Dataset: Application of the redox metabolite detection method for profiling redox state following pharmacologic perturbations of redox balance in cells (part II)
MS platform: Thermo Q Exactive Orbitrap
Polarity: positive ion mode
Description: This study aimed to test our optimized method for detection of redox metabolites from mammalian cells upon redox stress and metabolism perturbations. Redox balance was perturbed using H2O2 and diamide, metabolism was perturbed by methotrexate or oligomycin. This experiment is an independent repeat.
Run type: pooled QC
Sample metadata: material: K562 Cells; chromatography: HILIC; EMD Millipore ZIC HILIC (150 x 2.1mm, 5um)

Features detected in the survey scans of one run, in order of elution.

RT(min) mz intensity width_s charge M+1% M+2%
19.51 218.949 1.4e5 20 - - -
19.51 162.953 9.6e4 57 - - -
19.51 200.951 9.4e4 15 - - -
19.51 306.902 7.7e4 15 - - -
19.51 396.848 6.6e4 20 - - -
19.51 280.935 6.3e4 15 - - -
19.51 240.943 5.6e4 13 - - -
19.51 266.922 5.4e4 11 - - -
19.51 280.911 5.4e4 13 - - -
19.51 219.983 5.3e4 15 - - -
19.51 306.914 4.9e4 11 - - -
19.51 224.909 3.6e4 11 - - -
19.51 214.939 3.6e4 11 - - -
19.51 278.927 3.2e4 11 - - -
19.51 226.159 3.1e4 11 - - -
19.51 358.201 3.0e4 11 - - -
19.51 502.811 2.9e4 11 - - -
19.51 128.071 2.9e4 13 - - -
19.51 158.081 2.8e4 9 - - -
19.51 376.059 2.7e4 9 - - -
19.54 284.920 6.6e4 18 - - -
19.54 240.930 4.4e4 15 - - -
19.54 362.897 4.3e4 11 - - -
19.54 428.275 4.2e4 28 - - -
19.54 178.969 4.2e4 13 - - -
19.54 130.050 4.1e4 20 - - -
19.54 115.123 4.0e4 26 - - -
19.54 220.938 3.9e4 13 - - -
19.54 198.962 3.7e4 9 - - -
19.54 181.122 3.5e4 22 - - -
19.54 178.123 3.2e4 35 - - -
19.54 300.910 3.2e4 9 - - -
19.54 256.263 3.0e4 18 - - -
19.54 139.018 2.8e4 15 - - -
19.54 112.076 2.8e4 28 - - -
19.54 100.039 2.7e4 9 - - -
19.58 356.855 8.6e4 15 - - -
19.58 296.926 4.8e4 13 - - -
19.58 383.217 3.1e4 33 - - -
19.58 462.820 3.1e4 11 - - -
19.62 290.884 1.6e5 15 - - -
19.62 146.925 7.8e4 15 - - -
19.62 302.902 6.3e4 13 - - -
19.62 242.878 5.6e4 9 - - -
19.62 202.886 5.5e4 11 - - -
19.62 284.867 5.4e4 13 3 52 -
19.62 324.858 5.0e4 9 - - -
19.62 328.881 4.9e4 9 - - -
19.62 394.853 4.7e4 11 - - -
19.62 399.346 4.4e4 87 - - -
19.62 288.889 4.2e4 11 - - -
19.62 334.873 4.0e4 13 - - -
19.62 300.895 3.6e4 13 - - -
19.62 89.060 3.5e4 63 - - -
19.62 180.003 3.2e4 13 - - -
19.62 112.087 3.0e4 15 - - -
19.62 114.066 2.7e4 26 - - -
19.65 196.938 1.3e5 15 - - -
19.65 222.917 1.3e5 13 - - -
19.65 180.904 8.8e4 13 - - -
19.65 218.896 7.9e4 13 - - -
19.65 372.829 7.2e4 11 - - -
19.65 500.869 6.7e4 11 - - -
19.65 412.821 4.8e4 9 - - -
19.65 202.918 4.5e4 9 - - -
19.65 185.117 3.7e4 48 - - -
19.65 216.924 3.6e4 9 - - -
19.65 157.086 3.0e4 28 - - -
19.65 130.086 2.8e4 22 - - -
19.65 178.927 2.8e4 9 - - -
19.65 215.157 2.7e4 35 - - -
19.69 156.945 1.5e5 18 - - -
19.69 304.862 7.9e4 18 - - -
19.69 234.922 6.5e4 15 - - -
19.69 344.855 6.1e4 11 - - -
19.69 300.841 6.1e4 15 - - -
19.69 178.903 4.5e4 18 - - -
19.69 318.875 4.2e4 9 - - -
19.69 278.883 3.7e4 11 - - -
19.69 268.863 3.7e4 9 - - -
19.69 340.831 2.9e4 20 - - -
19.73 388.803 7.0e4 13 - - -
19.73 218.860 4.4e4 9 - - -
19.73 510.742 4.1e4 9 - - -
19.73 426.800 3.8e4 13 - - -
19.73 252.123 3.7e4 42 - - -
19.73 185.154 3.2e4 22 - - -
19.73 202.892 3.1e4 11 - - -
19.73 422.777 2.9e4 11 - - -
19.73 178.131 2.7e4 13 - - -
19.73 298.870 2.7e4 9 - - -
19.76 212.912 1.0e5 37 - - -
19.76 284.837 8.5e4 31 - - -
19.76 526.717 5.4e4 13 - - -
19.76 366.821 5.3e4 13 - - -
19.76 444.770 4.7e4 15 - - -
19.76 218.891 4.2e4 17 - - -
19.76 508.746 3.9e4 9 - - -
19.76 274.826 3.6e4 9 - - -
19.76 186.149 3.0e4 20 - - -
